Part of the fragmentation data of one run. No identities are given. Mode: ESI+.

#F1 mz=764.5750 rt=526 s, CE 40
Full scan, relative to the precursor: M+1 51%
m/z	Int.
60.082	0.09
85.102	0.01
102.128	1.00

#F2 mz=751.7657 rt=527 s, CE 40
m/z	Int.
88.113	1.00
89.116	0.10
102.128	0.01
264.268	0.02

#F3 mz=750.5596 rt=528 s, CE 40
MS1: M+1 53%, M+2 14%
m/z	Int.
88.113	1.00
102.129	0.02

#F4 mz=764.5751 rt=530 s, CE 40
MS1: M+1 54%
m/z	Int.
60.082	0.09
85.102	0.01
102.128	1.00

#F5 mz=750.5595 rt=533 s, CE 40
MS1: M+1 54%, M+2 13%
m/z	Int.
88.113	1.00
88.126	0.01

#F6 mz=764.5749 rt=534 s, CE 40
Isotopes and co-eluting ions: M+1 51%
m/z	Int.
60.082	0.10
102.128	1.00

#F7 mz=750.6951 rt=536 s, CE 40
m/z	Int.
88.113	1.00

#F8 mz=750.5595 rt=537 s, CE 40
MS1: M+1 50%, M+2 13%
m/z	Int.
88.113	1.00

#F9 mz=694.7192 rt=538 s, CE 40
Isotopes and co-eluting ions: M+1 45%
m/z	Int.
59.061	1.00
60.082	0.02
88.113	0.03
102.129	0.25
301.805	0.05
327.078	0.03
357.721	0.01
439.202	0.02
495.263	0.02
551.330	0.02
607.388	0.02
663.455	0.02
689.077	0.02

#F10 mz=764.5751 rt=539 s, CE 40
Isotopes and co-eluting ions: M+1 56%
m/z	Int.
60.082	0.10
85.102	0.01
102.128	1.00

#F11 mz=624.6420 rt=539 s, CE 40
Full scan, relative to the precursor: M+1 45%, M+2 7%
m/z	Int.
51.077	0.03
59.062	0.06
88.113	1.00
282.280	0.05
301.780	0.04
301.816	0.03

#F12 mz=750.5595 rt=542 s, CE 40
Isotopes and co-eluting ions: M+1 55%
m/z	Int.
88.113	1.00

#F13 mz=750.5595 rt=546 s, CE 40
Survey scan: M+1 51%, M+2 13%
m/z	Int.
88.113	1.00

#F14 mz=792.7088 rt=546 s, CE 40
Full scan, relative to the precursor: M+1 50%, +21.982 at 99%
m/z	Int.
55.055	0.49
67.055	0.75
69.071	1.00
83.087	0.54
88.113	0.83
95.087	0.45
102.129	0.66
130.160	0.58
184.075	0.79
220.997	0.52
521.451	0.60

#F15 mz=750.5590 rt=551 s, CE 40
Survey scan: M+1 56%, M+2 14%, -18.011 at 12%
m/z	Int.
88.113	1.00
301.790	0.01

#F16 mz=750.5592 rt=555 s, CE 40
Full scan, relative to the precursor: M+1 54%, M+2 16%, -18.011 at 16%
m/z	Int.
88.113	1.00
301.805	0.01

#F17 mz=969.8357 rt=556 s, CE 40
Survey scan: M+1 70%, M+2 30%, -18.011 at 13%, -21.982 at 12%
m/z	Int.
71.074	0.03
86.097	0.26
98.985	0.04
104.107	0.02
125.000	0.20
184.074	1.00
685.565	0.02

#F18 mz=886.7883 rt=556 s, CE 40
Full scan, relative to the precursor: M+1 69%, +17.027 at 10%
m/z	Int.
71.086	0.04
86.097	0.05
88.113	1.00
102.129	0.04
125.000	0.03
184.074	0.21
301.809	0.01

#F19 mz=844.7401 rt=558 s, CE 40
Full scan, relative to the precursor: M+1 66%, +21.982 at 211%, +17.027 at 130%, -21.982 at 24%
m/z	Int.
59.062	0.52
67.055	0.73
69.071	0.42
79.055	0.43
81.071	1.00
85.102	0.32
95.087	0.58
102.129	0.42
184.075	0.90
203.914	0.34
208.006	0.36
276.990	0.30
301.795	0.60
567.594	0.40

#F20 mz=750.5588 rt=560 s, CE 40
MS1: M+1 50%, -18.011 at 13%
m/z	Int.
88.113	1.00
88.129	0.01

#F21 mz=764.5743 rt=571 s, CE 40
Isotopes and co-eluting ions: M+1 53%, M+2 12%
m/z	Int.
60.082	0.09
102.128	1.00

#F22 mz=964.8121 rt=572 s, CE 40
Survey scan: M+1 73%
m/z	Int.
85.102	0.24
88.113	0.03
102.128	1.00

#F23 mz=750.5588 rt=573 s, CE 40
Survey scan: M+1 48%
m/z	Int.
69.071	0.01
88.113	1.00
339.290	0.01

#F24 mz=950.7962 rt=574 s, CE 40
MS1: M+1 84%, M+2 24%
m/z	Int.
71.086	0.05
88.113	1.00
102.128	0.01

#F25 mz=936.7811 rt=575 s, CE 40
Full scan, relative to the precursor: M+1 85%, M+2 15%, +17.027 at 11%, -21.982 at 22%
m/z	Int.
74.097	1.00
88.113	0.05
301.793	0.03

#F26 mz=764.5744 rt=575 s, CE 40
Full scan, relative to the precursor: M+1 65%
m/z	Int.
60.082	0.09
102.128	1.00
301.794	0.02

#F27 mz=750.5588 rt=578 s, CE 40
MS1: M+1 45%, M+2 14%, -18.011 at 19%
m/z	Int.
88.113	1.00
301.785	0.02

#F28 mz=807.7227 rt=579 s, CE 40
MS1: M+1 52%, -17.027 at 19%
m/z	Int.
59.061	1.00
67.055	0.01
106.131	0.01
301.786	0.05
420.822	0.01

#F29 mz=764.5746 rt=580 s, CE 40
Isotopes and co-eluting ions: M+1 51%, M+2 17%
m/z	Int.
60.082	0.08
102.128	1.00

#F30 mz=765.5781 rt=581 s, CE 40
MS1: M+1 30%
m/z	Int.
60.082	0.09
102.128	1.00
103.132	0.15
301.790	0.01

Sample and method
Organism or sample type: Homo sapiens
Instrument: Thermo Q Exactive HF hybrid Orbitrap
Study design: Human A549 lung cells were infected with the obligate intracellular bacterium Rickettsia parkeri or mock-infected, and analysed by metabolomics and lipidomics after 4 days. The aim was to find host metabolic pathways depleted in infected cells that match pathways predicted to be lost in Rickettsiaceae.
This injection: material: A549 cells; strain: A549; time: 4 days; treatment: mock infection (DMEM only)
Project: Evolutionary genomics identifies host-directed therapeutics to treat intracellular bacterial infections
